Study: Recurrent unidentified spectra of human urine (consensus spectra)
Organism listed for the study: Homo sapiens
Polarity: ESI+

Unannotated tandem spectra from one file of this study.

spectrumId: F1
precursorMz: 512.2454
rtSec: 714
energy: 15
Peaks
114.0664,100
512.2455,4
$$$$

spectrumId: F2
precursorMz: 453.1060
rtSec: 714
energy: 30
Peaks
193.0159,3
205.0160,6
218.9952,7
219.0318,6
249.0422,9
263.0217,11
263.0581,5
269.0336,4
275.0579,3
277.0734,2
289.0368,3
293.0684,11
307.0478,7
307.0838,5
319.0855,7
333.0631,3
337.0949,10
351.0739,11
351.1102,18
395.1002,100
409.1156,6
453.1058,90
$$$$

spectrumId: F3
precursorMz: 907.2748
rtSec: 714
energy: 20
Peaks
465.1323,100
$$$$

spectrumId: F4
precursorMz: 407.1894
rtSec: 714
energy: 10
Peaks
178.2255,1
291.0143,1
292.0120,1
347.0043,2
348.0016,1
407.1893,100
$$$$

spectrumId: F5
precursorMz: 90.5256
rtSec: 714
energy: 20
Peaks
56.9652,100
72.0445,7
72.0808,5
77.0128,4
79.0178,4
$$$$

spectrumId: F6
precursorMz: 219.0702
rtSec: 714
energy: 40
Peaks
56.9650,17
71.0494,16
91.0231,7
104.0308,12
113.0361,11
117.0386,21
119.0018,7
120.0258,6
126.0440,58
133.0175,26
133.0335,10
139.0518,100
146.0414,54
148.0570,9
151.0280,14
159.0493,6
161.0649,90
163.0280,15
168.0545,20
177.0437,15
190.0677,9
207.0543,8
$$$$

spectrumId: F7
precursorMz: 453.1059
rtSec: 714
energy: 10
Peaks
393.0861,2
409.1114,1
425.0752,1
453.1055,100
$$$$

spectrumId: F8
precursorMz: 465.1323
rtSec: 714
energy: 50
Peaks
118.9716,5
142.9691,11
151.0342,6
186.9954,16
191.0291,7
199.0756,12
200.0789,13
231.0217,20
235.0553,10
239.0868,7
249.0321,23
275.0479,100
279.0815,15
319.0741,31
323.1079,11
339.1026,12
341.1183,55
363.1002,19
367.1339,44
397.1444,8
407.1268,8
465.1318,49
$$$$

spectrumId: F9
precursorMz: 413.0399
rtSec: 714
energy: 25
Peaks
86.0966,4
112.9342,2
178.2257,6
191.0018,20
209.0126,63
227.0231,65
237.0763,6
237.1236,19
251.0231,100
255.0541,23
259.0861,4
269.0339,41
273.0650,10
279.0180,63
287.0227,4
297.0288,18
297.0651,12
305.0330,4
307.0131,31
325.0243,18
$$$$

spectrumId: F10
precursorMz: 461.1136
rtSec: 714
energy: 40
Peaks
103.0391,24
130.9818,3
142.9819,5
156.9976,10
168.9975,6
183.0133,7
187.0081,45
200.9872,3
201.0238,12
213.0238,100
227.0029,14
227.0389,6
257.0499,25
271.0292,32
283.0653,4
297.0446,3
301.0764,10
315.0559,5
345.1025,3
359.0825,5
403.1099,6
461.1198,4
$$$$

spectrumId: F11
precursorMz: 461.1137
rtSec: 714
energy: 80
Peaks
56.9648,2
63.9424,2
80.9452,11
98.9558,13
103.0390,3
112.9713,2
116.9664,100
130.9820,21
138.9872,4
139.9822,4
140.9662,2
142.9819,72
154.9820,5
156.9977,32
160.9925,4
168.9977,14
187.0082,17
213.0241,3
$$$$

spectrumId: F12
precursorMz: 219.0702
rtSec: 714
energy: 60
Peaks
56.9649,100
70.9806,5
71.0493,8
74.9755,7
78.0152,5
88.9912,8
91.0230,21
100.0283,19
100.9912,8
107.0179,5
113.0361,29
119.0017,27
126.0439,27
133.0174,11
137.0123,19
139.0517,9
150.9916,8
151.0279,13
163.0279,25
169.0021,6
181.0385,13
207.0542,9
$$$$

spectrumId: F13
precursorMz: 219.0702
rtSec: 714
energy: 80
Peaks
56.9649,100
69.0099,3
70.9806,10
74.9755,4
82.0177,4
88.9912,7
91.0230,3
91.0545,4
100.9912,6
107.0018,3
115.0544,2
119.0018,13
133.0174,2
137.0123,3
150.9916,3
163.0279,4
$$$$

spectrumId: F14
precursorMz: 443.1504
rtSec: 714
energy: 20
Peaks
267.0865,1
267.1212,1
267.1567,1
423.1440,1
443.1503,100
$$$$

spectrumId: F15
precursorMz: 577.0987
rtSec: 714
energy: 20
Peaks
107.0492,4
162.1123,4
248.0593,7
264.0363,8
282.0471,4
287.0371,3
308.0268,14
326.0377,18
331.0276,5
347.0036,4
355.0697,7
365.0153,32
393.0788,3
437.0700,10
453.0459,5
471.0571,100
577.0986,17
$$$$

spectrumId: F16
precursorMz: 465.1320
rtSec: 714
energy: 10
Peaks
90.0913,1
199.0757,3
200.0790,3
376.1108,1
465.1321,100
$$$$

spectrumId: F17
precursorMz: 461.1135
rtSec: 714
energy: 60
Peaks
59.0491,3
80.9451,3
87.0440,3
98.9557,5
103.0391,17
116.9664,34
130.9820,18
138.9868,4
139.9822,2
140.9660,2
142.9820,78
154.9821,5
156.9976,51
160.9922,4
168.9977,31
171.0133,6
183.0134,7
187.0082,100
198.9891,2
201.0238,7
213.0237,58
257.0498,6
$$$$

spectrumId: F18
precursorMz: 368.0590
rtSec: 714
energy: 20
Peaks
107.0492,3
114.0661,4
160.0283,3
169.1334,4
184.0396,39
202.0501,32
215.9648,4
219.9950,7
230.0491,86
238.0054,4
248.0596,100
249.0197,11
262.0171,48
264.0368,26
266.0703,6
280.0280,12
282.0471,18
283.0073,36
308.0265,39
326.0372,27
368.0620,2
$$$$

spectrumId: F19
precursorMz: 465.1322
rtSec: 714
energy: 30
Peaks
199.0755,3
200.0789,3
275.0475,1
289.1048,1
319.0740,1
363.1009,2
367.1348,1
407.1271,1
465.1320,100
$$$$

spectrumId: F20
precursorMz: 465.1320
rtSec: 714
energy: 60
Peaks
103.9847,18
118.9717,25
142.9692,29
147.0031,17
151.0343,19
186.9955,34
191.0293,24
199.0755,19
200.0789,20
207.0241,21
231.0217,38
235.0554,24
249.0324,41
251.0502,33
275.0479,100
279.0815,26
295.0766,20
319.0740,18
323.1075,20
339.1027,38
341.1183,93
367.1340,34
$$$$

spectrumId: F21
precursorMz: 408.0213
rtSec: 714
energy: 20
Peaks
206.0112,74
207.0087,12
215.9956,8
232.0965,14
232.9594,11
232.9982,13
233.0698,48
234.0061,25
246.0062,18
250.0007,11
250.9698,16
251.0095,15
251.0802,11
274.0009,19
277.9963,13
292.0116,100
304.0115,38
320.0071,17
332.0063,21
348.0017,15
350.0175,14
364.0623,24
$$$$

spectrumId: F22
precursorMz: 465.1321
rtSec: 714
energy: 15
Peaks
90.0913,1
199.0755,4
200.0788,5
465.1320,100
$$$$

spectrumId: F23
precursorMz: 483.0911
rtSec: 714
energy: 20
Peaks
107.0492,5
178.2264,2
230.0491,80
248.0596,100
264.0368,55
266.0700,8
282.0471,38
299.0709,5
307.1166,10
308.0265,54
317.0806,13
326.0369,70
362.0207,8
377.0481,48
377.0758,5
483.0890,17
$$$$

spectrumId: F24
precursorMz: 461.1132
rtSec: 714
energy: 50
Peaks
59.0491,3
62.0601,2
87.0440,3
89.0597,3
103.0391,24
116.9663,8
130.9819,10
142.9819,28
154.9819,2
156.9976,27
168.9976,20
171.0131,4
183.0132,10
187.0081,93
201.0238,15
213.0237,100
227.0029,4
227.0392,4
257.0499,18
271.0290,7
283.0659,3
301.0767,5
$$$$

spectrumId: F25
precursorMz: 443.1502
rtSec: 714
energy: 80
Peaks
56.9648,12
62.9819,100
88.9974,13
103.9846,60
104.9925,32
107.0081,69
118.9717,75
119.0082,17
121.0237,27
131.0081,40
147.0029,23
149.0186,30
151.0343,42
162.9977,14
165.0498,28
185.0785,15
193.0448,17
195.0605,19
229.1045,33
273.1309,31
317.1570,36
385.1442,18
$$$$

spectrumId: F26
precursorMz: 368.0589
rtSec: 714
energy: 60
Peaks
56.9649,34
98.9866,8
100.0757,5
107.0493,19
115.0067,7
116.9973,10
124.0071,9
130.0652,5
133.0172,6
135.0077,10
142.0176,90
152.9834,2
160.0281,100
160.9880,3
178.0389,9
196.9945,3
215.0050,6
$$$$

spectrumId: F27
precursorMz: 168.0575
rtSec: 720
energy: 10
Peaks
84.9599,1
125.9865,1
168.0577,100
$$$$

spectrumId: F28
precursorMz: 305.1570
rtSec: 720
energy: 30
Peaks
91.0537,1
121.1005,1
139.0383,1
144.9805,1
170.9959,2
182.1170,1
201.0444,1
218.0708,1
221.9839,1
226.0448,1
233.0678,1
243.0518,2
243.0966,1
257.9749,1
258.9764,1
259.9702,1
260.0591,1
261.0629,6
276.9887,1
279.0730,1
283.0847,1
305.1570,100
$$$$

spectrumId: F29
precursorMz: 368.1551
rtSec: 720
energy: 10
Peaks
157.0847,7
175.0953,100
176.0987,4
192.1220,13
327.0143,3
368.1531,11
$$$$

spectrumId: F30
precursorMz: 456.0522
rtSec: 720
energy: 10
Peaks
59.9926,1
186.0563,2
219.8714,1
229.1168,2
250.1948,1
252.9931,2
281.0353,3
298.9982,5
340.0417,11
368.0248,3
390.3406,1
394.6731,1
396.0221,1
414.0303,6
415.0315,1
450.2152,2
456.0519,100
$$$$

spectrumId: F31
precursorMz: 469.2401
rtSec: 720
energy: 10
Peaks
69.9693,1
73.9300,3
87.1068,2
199.0641,2
220.0467,2
228.2172,3
265.2496,3
293.1512,4
302.2123,1
315.6668,2
348.0841,3
385.2073,6
407.1166,2
423.0379,4
426.2340,23
434.0988,3
459.3952,1
463.4794,3
469.2400,100
$$$$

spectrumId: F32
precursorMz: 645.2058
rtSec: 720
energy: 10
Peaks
97.0065,2
112.9875,2
120.9810,2
196.9156,2
221.9357,2
246.1605,2
333.6999,2
373.3294,2
469.1719,8
494.3906,2
536.6436,2
545.9962,2
614.2441,2
627.1875,2
645.2050,100
$$$$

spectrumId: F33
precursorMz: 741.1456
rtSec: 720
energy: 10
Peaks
85.9914,6
105.0459,4
124.0503,4
267.9622,7
285.8291,4
314.7278,7
325.0170,6
389.0808,30
390.0490,100
390.0756,7
406.1377,5
407.0922,15
565.1135,46
$$$$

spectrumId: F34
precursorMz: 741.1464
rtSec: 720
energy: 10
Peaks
172.1739,5
176.0708,16
178.2285,8
191.2392,5
241.9361,5
247.7998,5
258.9081,5
304.2545,5
310.2969,5
333.8759,5
353.7498,5
389.0815,27
390.0492,100
407.0930,11
408.0613,8
477.5822,34
478.0845,7
520.4882,5
565.1146,79
566.0815,10
587.7019,5
614.1310,5
$$$$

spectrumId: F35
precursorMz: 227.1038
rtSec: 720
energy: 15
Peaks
130.0653,2
161.0649,1
181.1154,1
183.0779,2
204.0107,1
205.0910,13
209.1173,1
227.1040,100
$$$$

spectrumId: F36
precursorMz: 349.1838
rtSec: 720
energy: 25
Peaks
174.0549,1
349.1837,100
$$$$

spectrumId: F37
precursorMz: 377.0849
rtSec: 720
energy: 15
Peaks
71.0089,3
130.9723,3
136.0483,7
199.0230,3
201.0525,100
229.0426,3
243.0887,3
258.8760,3
263.9753,3
264.9172,3
285.9994,3
287.2797,3
316.8427,3
358.3485,3
377.0851,73
$$$$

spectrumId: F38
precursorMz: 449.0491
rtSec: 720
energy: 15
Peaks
182.0964,13
183.0805,10
184.0838,5
206.0109,6
273.0740,3
274.0245,3
277.9964,3
292.0114,22
304.0113,9
305.9903,3
320.0067,5
330.0280,3
332.0058,3
346.0225,3
348.0014,2
350.0167,2
362.0165,3
378.0127,3
390.0124,4
408.0225,100
408.0517,8
426.0330,10
$$$$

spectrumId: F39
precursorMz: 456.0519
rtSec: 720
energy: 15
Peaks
55.9478,2
117.9492,3
157.0857,2
176.0691,3
206.8244,3
224.9985,4
252.9937,18
262.1436,3
269.1351,3
281.0358,10
281.0703,3
284.2411,3
298.9988,30
316.0404,8
340.0413,54
361.9039,3
368.0240,21
373.9395,3
395.8140,3
396.0199,7
414.0303,21
456.0518,100
$$$$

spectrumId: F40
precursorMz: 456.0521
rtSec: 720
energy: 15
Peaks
52.0367,2
110.0192,4
124.8499,4
130.0648,5
154.8096,4
252.9935,13
262.1433,7
263.0263,4
267.2960,4
280.1545,5
281.0358,16
298.9993,33
316.0412,5
327.3319,4
340.0413,52
343.8868,4
368.0243,20
396.0199,5
410.0206,4
414.0301,22
436.0008,4
456.0517,100
$$$$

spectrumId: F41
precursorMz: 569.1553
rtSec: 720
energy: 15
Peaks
66.0815,6
67.9428,6
71.9459,5
78.9412,4
146.9068,6
178.2289,7
182.1609,6
219.1345,6
220.0968,6
237.7663,6
241.0754,20
242.8848,3
259.0856,49
301.1038,4
301.1215,5
389.0613,4
393.1226,100
394.7310,6
417.1077,35
454.3140,7
486.4781,6
522.7620,6
$$$$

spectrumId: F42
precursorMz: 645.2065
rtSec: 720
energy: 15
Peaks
110.9259,2
166.9223,2
171.0603,2
178.2249,4
181.2142,2
242.2338,3
299.8480,2
320.8116,2
338.6739,3
348.7429,3
349.2133,2
358.1553,2
428.7724,2
468.1638,3
469.1722,51
507.6552,2
553.7535,3
627.1948,4
645.2048,100
$$$$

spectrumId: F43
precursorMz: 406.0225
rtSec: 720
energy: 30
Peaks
130.0654,70
174.9689,6
188.0158,6
201.9951,5
204.0109,25
232.0058,13
244.0058,47
246.0214,42
248.0007,25
256.0058,10
258.0214,22
262.0164,23
272.0006,38
274.0163,9
275.9956,5
284.0005,8
286.0163,11
290.0112,100
302.0112,26
318.0062,13
318.0769,6
330.0063,14
$$$$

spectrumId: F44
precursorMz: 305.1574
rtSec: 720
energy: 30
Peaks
305.1573,100
$$$$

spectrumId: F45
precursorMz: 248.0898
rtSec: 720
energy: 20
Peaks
52.9460,2
105.0333,3
139.1709,2
165.0246,2
178.2277,8
182.1633,2
188.0789,2
202.1218,3
224.9273,5
224.9707,7
224.9842,10
225.0229,2
225.0441,3
225.0970,8
230.0811,7
230.1384,13
237.9082,2
242.9810,3
243.1075,2
248.0899,100
$$$$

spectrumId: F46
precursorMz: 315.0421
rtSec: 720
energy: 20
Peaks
130.0655,3
187.1121,6
204.0095,6
207.0092,22
230.0253,100
232.0285,3
250.0392,11
250.9010,3
251.8997,3
268.0498,3
269.1909,4
274.0247,2
$$$$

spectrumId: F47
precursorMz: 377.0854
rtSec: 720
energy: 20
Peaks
136.0486,14
157.0462,2
161.1369,3
178.2268,4
199.0218,4
201.0527,100
202.9890,3
243.0882,7
256.0646,4
266.9493,3
331.0453,4
359.2001,3
365.6622,2
377.0854,27
$$$$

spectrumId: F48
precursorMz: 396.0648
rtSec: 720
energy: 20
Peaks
83.9322,3
127.0553,3
130.0654,6
148.9135,2
166.1919,3
168.9931,3
173.0838,3
176.0713,12
214.2716,3
220.0349,100
220.0973,7
221.0035,8
266.9620,3
316.0066,3
340.0293,4
345.8907,3
$$$$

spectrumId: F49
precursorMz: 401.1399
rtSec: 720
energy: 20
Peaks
74.0967,6
178.2269,3
207.1376,3
225.1099,100
243.0543,5
285.0088,4
285.0643,2
401.1422,34
$$$$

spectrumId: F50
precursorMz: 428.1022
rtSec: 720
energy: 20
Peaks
183.0334,67
201.0439,58
209.0490,45
219.0554,7
227.0595,36
250.0393,6
252.0403,8
252.1269,7
253.0386,44
254.0089,10
269.2117,6
271.0119,21
271.0496,100
273.7176,6
276.0557,17
289.0600,29
294.0660,9
302.0353,7
340.0865,16
366.1025,8
398.2102,6
428.1021,40
$$$$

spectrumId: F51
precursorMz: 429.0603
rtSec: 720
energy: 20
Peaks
129.0528,6
132.0095,3
231.0528,5
234.0060,12
249.0634,4
252.0167,35
252.1271,4
253.1047,17
253.1400,14
270.0274,36
273.0634,9
291.0276,8
309.0385,24
327.0494,4
328.0480,7
329.0537,12
354.0278,24
372.0385,86
373.0416,8
389.0750,15
390.0487,6
429.0601,100
$$$$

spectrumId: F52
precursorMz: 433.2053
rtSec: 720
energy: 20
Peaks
51.0225,1
67.0808,1
74.8903,1
75.9424,1
96.9579,1
219.1343,1
257.0474,3
271.0850,1
275.0575,2
278.9186,1
283.7048,1
297.3617,1
319.6688,1
346.0327,1
367.0109,1
415.1187,1
433.2049,100
$$$$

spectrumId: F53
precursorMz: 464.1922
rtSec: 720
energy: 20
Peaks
178.2271,3
213.0915,100
220.0357,2
288.1219,2
313.2847,2
441.0192,5
$$$$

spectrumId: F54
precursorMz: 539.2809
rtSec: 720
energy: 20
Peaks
58.9959,3
60.9838,3
111.1460,5
144.1625,5
149.1696,5
165.9092,4
220.1083,60
235.1554,31
263.1505,100
294.8984,5
362.6591,5
363.1399,5
376.2346,68
380.9564,12
477.2829,9
495.2925,70
495.3345,5
506.1657,5
$$$$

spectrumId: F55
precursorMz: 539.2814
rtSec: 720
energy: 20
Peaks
56.0184,3
81.9153,4
92.0955,3
102.9454,3
131.9054,3
159.0015,3
177.0541,5
194.1428,3
220.1083,49
231.8740,4
235.1554,30
260.8502,3
263.1505,100
263.3115,4
308.3460,3
362.9434,3
376.2346,63
378.8546,4
396.2237,4
404.8322,3
477.2831,13
495.2932,70
$$$$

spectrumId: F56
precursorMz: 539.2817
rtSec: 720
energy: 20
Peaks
86.0286,4
87.9310,3
178.0228,3
178.2148,8
187.0259,4
220.1079,49
235.1551,28
263.1503,100
311.9977,4
333.2453,3
351.8874,3
362.9466,6
364.3782,4
376.2340,67
376.4174,3
380.9574,6
396.2247,8
457.3950,4
477.2812,11
495.2924,70
$$$$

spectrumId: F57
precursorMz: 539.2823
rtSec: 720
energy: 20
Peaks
114.8730,3
177.0544,4
178.2243,10
180.0472,3
220.1082,46
235.1553,32
260.7658,3
263.1505,100
348.2400,6
359.4098,3
362.9473,3
363.1095,3
364.1076,3
372.7286,3
376.2344,62
380.9572,8
390.3318,3
396.2250,7
412.6742,3
477.2835,12
492.9720,3
495.2924,75
$$$$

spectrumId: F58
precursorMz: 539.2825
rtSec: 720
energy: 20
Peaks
55.0161,3
93.0279,3
177.0544,4
178.2276,5
220.1083,49
221.2828,4
224.1566,4
224.2497,4
235.1555,30
249.0731,3
263.1504,100
332.0303,3
362.9469,11
376.2349,67
380.9579,11
396.2242,5
427.4315,4
431.7953,4
477.2827,13
495.2929,73
534.9351,3
539.2820,4
$$$$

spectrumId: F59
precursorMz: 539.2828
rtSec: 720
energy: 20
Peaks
83.9222,5
88.9325,6
98.1197,6
104.1136,4
220.1083,48
235.1558,34
236.7402,5
263.1504,100
301.2280,5
332.2169,3
362.9463,17
375.0931,6
376.2346,83
380.9571,24
397.0254,6
398.0800,6
433.3839,6
477.2818,12
481.1543,6
485.7487,6
495.2924,80
498.4634,7
$$$$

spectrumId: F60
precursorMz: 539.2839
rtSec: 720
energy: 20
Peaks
85.8828,4
130.9565,5
220.1083,49
235.1553,32
247.8517,4
263.1505,100
286.8535,5
352.9066,4
362.9466,19
363.9466,5
376.2344,70
380.9579,19
386.2585,4
392.3193,5
396.2236,6
396.6926,4
446.2139,4
476.1455,4
477.2823,16
486.2352,4
495.2927,74
512.7396,4
$$$$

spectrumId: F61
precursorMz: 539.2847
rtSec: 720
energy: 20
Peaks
61.0863,5
99.9306,5
112.8917,5
133.8698,5
137.0099,5
220.1085,40
235.1557,32
263.1508,100
269.7799,5
292.1653,5
358.9072,6
362.9471,13
376.2346,50
380.9571,10
396.2234,5
404.9663,5
431.0157,5
446.7332,5
477.2840,15
495.2937,67
501.4366,5
539.2881,5
$$$$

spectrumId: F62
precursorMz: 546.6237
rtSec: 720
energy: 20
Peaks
53.0462,4
67.8969,2
106.0899,3
123.9445,4
129.1526,4
130.0655,10
176.0710,100
177.0745,6
195.0443,32
204.0488,5
207.0696,4
283.0606,36
301.1715,4
328.0492,6
330.0287,13
348.0395,5
371.0763,8
372.0395,6
389.0811,10
390.0503,28
402.7366,4
407.0920,5
$$$$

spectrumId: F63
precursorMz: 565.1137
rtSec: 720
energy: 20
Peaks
174.8863,4
206.1138,3
260.0231,5
274.0385,8
286.0388,10
290.8858,3
292.0491,15
302.0338,14
328.0482,4
330.0290,75
334.7874,3
348.0389,14
389.0814,100
390.0500,34
391.6808,3
399.1732,3
406.7601,3
407.0915,51
408.0612,4
432.7334,3
438.0207,3
439.5113,3
$$$$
